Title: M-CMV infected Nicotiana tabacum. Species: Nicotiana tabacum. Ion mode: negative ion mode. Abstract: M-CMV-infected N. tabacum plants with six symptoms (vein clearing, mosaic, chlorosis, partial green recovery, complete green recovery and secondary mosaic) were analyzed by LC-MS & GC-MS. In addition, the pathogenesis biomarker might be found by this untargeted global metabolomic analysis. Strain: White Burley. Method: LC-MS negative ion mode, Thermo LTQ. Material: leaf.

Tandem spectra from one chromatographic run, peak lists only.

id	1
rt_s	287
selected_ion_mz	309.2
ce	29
No. & MZ & Rel. Int. \\
1 & 171.0 & 15 \\
2 & 201.0 & 10 \\
3 & 209.1 & 4 \\
4 & 219.2 & 7 \\
5 & 227.1 & 4 \\
6 & 273.2 & 7 \\
7 & 291.2 & 100 \\
8 & 292.3 & 15 \\
END

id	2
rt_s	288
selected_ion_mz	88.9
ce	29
No. & MZ & Rel. Int. \\
1 & 87.8 & 5 \\
2 & 88.9 & 100 \\
END

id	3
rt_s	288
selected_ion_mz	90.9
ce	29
No. & MZ & Rel. Int. \\
1 & 58.9 & 1 \\
2 & 61.0 & 1 \\
3 & 72.0 & 1 \\
4 & 72.9 & 1 \\
5 & 90.7 & 100 \\
END

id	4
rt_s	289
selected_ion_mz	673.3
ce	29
No. & MZ & Rel. Int. \\
1 & 209.0 & 26 \\
2 & 247.3 & 4 \\
3 & 419.3 & 4 \\
4 & 437.3 & 22 \\
5 & 445.2 & 10 \\
6 & 455.5 & 6 \\
7 & 483.2 & 6 \\
8 & 593.4 & 5 \\
9 & 611.4 & 16 \\
10 & 619.4 & 11 \\
11 & 629.4 & 14 \\
12 & 637.5 & 100 \\
13 & 655.3 & 50 \\
END

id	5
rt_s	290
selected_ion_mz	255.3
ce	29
No. & MZ & Rel. Int. \\
1 & 88.8 & 6 \\
2 & 110.7 & 3 \\
3 & 115.1 & 4 \\
4 & 121.0 & 4 \\
5 & 126.8 & 4 \\
6 & 133.6 & 7 \\
7 & 143.7 & 3 \\
8 & 146.0 & 7 \\
9 & 155.5 & 6 \\
10 & 158.0 & 8 \\
11 & 179.1 & 4 \\
12 & 193.1 & 8 \\
13 & 194.3 & 3 \\
14 & 195.1 & 6 \\
15 & 209.5 & 16 \\
16 & 210.5 & 39 \\
17 & 211.1 & 35 \\
18 & 212.0 & 7 \\
19 & 223.8 & 5 \\
20 & 227.2 & 3 \\
21 & 228.1 & 3 \\
22 & 232.2 & 6 \\
23 & 236.1 & 6 \\
24 & 237.3 & 51 \\
25 & 238.4 & 6 \\
26 & 239.3 & 11 \\
27 & 244.9 & 8 \\
28 & 255.3 & 100 \\
END

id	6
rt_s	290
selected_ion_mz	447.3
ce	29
No. & MZ & Rel. Int. \\
1 & 130.9 & 10 \\
2 & 142.9 & 5 \\
3 & 148.8 & 100 \\
4 & 160.9 & 16 \\
5 & 190.9 & 48 \\
6 & 232.3 & 28 \\
7 & 233.0 & 48 \\
8 & 292.8 & 31 \\
9 & 315.3 & 5 \\
END

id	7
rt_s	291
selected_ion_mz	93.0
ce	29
No. & MZ & Rel. Int. \\
1 & 60.9 & 1 \\
2 & 73.0 & 1 \\
3 & 73.9 & 1 \\
4 & 92.8 & 100 \\
END

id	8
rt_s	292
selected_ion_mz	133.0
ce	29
No. & MZ & Rel. Int. \\
1 & 88.8 & 3 \\
2 & 100.9 & 1 \\
3 & 114.0 & 1 \\
4 & 114.9 & 11 \\
5 & 132.8 & 100 \\
END

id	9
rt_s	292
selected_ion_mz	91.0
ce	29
No. & MZ & Rel. Int. \\
1 & 76.9 & 1 \\
2 & 90.8 & 100 \\
END

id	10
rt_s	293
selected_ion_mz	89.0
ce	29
No. & MZ & Rel. Int. \\
1 & 58.9 & 1 \\
2 & 88.7 & 100 \\
END

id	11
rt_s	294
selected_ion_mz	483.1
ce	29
No. & MZ & Rel. Int. \\
1 & 142.9 & 7 \\
2 & 160.9 & 12 \\
3 & 179.0 & 100 \\
4 & 321.1 & 8 \\
5 & 447.3 & 5 \\
6 & 465.2 & 9 \\
7 & 466.4 & 4 \\
8 & 469.1 & 5 \\
END

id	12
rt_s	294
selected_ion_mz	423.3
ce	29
No. & MZ & Rel. Int. \\
1 & 160.9 & 8 \\
2 & 291.2 & 100 \\
3 & 292.1 & 14 \\
END
